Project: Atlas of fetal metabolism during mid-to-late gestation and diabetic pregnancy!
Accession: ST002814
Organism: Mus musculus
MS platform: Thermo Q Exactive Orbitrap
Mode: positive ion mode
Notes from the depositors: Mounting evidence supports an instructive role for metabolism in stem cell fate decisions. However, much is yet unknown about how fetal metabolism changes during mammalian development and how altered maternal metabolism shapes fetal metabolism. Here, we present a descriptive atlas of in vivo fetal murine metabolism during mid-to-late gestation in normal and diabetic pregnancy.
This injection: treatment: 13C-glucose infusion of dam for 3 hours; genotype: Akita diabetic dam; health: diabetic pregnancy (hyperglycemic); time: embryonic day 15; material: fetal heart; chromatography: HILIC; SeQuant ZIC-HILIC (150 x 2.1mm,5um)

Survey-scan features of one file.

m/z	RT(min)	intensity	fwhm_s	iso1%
118.0934	4.82	6.5e4	25	-
319.0543	4.82	6.4e4	25	-
132.0809	4.82	6.2e4	32	-
118.0965	4.82	5.9e4	25	-
212.0639	4.82	5.0e4	22	-
133.1335	4.82	4.6e4	19	-
132.0915	4.82	4.5e4	22	-
132.1087	4.82	4.3e4	45	-
161.0920	4.82	4.2e4	29	-
557.2244	4.82	3.7e4	29	-
204.1450	4.82	3.6e4	35	-
132.1243	4.82	3.2e4	16	-
187.0689	4.82	3.1e4	29	-
252.1803	4.82	2.8e4	25	-
413.1410	4.82	1.7e4	25	-
194.0983	4.82	1.6e4	70	-
424.1858	4.82	1.6e4	51	-
165.0870	4.88	2.1e5	32	7
132.1192	4.88	1.6e5	22	9
204.2018	4.88	9.3e4	35	-
132.1433	4.88	9.1e4	16	-
449.2061	4.88	8.8e4	35	-
676.2084	4.88	7.7e4	32	48
204.1413	4.88	7.0e4	32	-
132.1120	4.88	5.6e4	22	-
101.0714	4.88	3.0e4	198	-
128.0707	4.88	2.5e4	44	-
252.0485	4.88	2.5e4	163	-
262.1284	4.88	2.3e4	44	-
184.0639	4.88	2.1e4	25	-
261.1804	4.88	1.7e4	19	-
122.0602	4.88	1.6e4	48	-
530.1419	4.88	1.5e4	25	-
216.0862	4.88	1.5e4	16	-
259.1034	4.88	1.3e4	22	-
279.1012	4.88	1.2e4	112	-
119.0836	4.93	1.4e5	25	-
291.0696	4.93	1.1e5	28	-
118.0799	4.93	6.8e4	29	-
334.0926	4.93	5.4e4	28	-
150.1084	4.93	3.9e4	28	-
400.1823	4.93	3.0e4	22	-
154.0722	4.93	2.9e4	28	-
127.0753	4.93	1.5e4	16	-
226.1071	4.93	1.3e4	63	-
118.0523	4.98	2.2e5	22	-
269.0878	4.98	2.2e5	32	12
535.2430	4.98	2.0e5	35	23
118.0950	4.98	1.4e5	25	-
312.1107	4.98	1.3e5	35	20
176.1281	4.98	1.0e5	32	-
151.0579	4.98	8.2e4	22	-
150.0643	4.98	7.5e4	22	-
150.0517	4.98	7.5e4	22	-
307.0435	4.98	5.3e4	28	-
265.0851	4.98	4.5e4	28	-
172.0402	4.98	3.7e4	19	-
150.1057	4.98	2.8e4	32	-
414.1297	4.98	2.5e4	28	-
418.1383	4.98	2.3e4	19	-
150.0477	4.98	2.2e4	16	-
184.0605	4.98	2.1e4	51	-
281.1340	4.98	1.8e4	48	-
233.1131	4.98	1.6e4	47	-
124.0970	4.98	1.6e4	92	-
228.0356	4.98	1.5e4	16	-
517.2321	4.98	1.5e4	19	-
491.2528	4.98	1.5e4	16	-
361.1458	5.04	1.9e5	32	13
104.0532	5.04	1.7e5	25	-
118.0762	5.04	9.2e4	22	-
392.1481	5.04	8.4e4	38	-
211.0688	5.04	3.4e4	28	-
212.1166	5.04	3.0e4	22	-
388.1896	5.04	2.6e4	22	-
248.1127	5.04	2.6e4	51	-
218.1021	5.04	2.5e4	35	-
166.0974	5.04	2.2e4	130	-
297.1654	5.04	2.0e4	19	-
328.2047	5.04	1.8e4	16	-
131.0534	5.04	1.6e4	22	-
134.0762	5.04	1.5e4	13	-
189.0870	5.09	2.3e5	32	12
122.0814	5.09	1.9e5	166	-
187.1077	5.09	1.2e5	35	-
150.0373	5.09	1.0e5	16	-
118.0685	5.09	8.5e4	38	-
212.1257	5.09	7.5e4	19	-
118.1043	5.09	6.1e4	13	-
473.1779	5.09	4.0e4	22	-
194.0222	5.09	3.8e4	22	-
102.0554	5.09	3.3e4	60	-
191.1026	5.09	3.1e4	28	-
150.0334	5.09	2.8e4	28	-
283.1495	5.09	2.8e4	31	-
372.1508	5.09	2.5e4	28	-
140.0342	5.09	2.1e4	35	-
319.1148	5.09	2.0e4	25	-
172.0604	5.09	2.0e4	28	-
250.0918	5.09	1.5e4	19	-
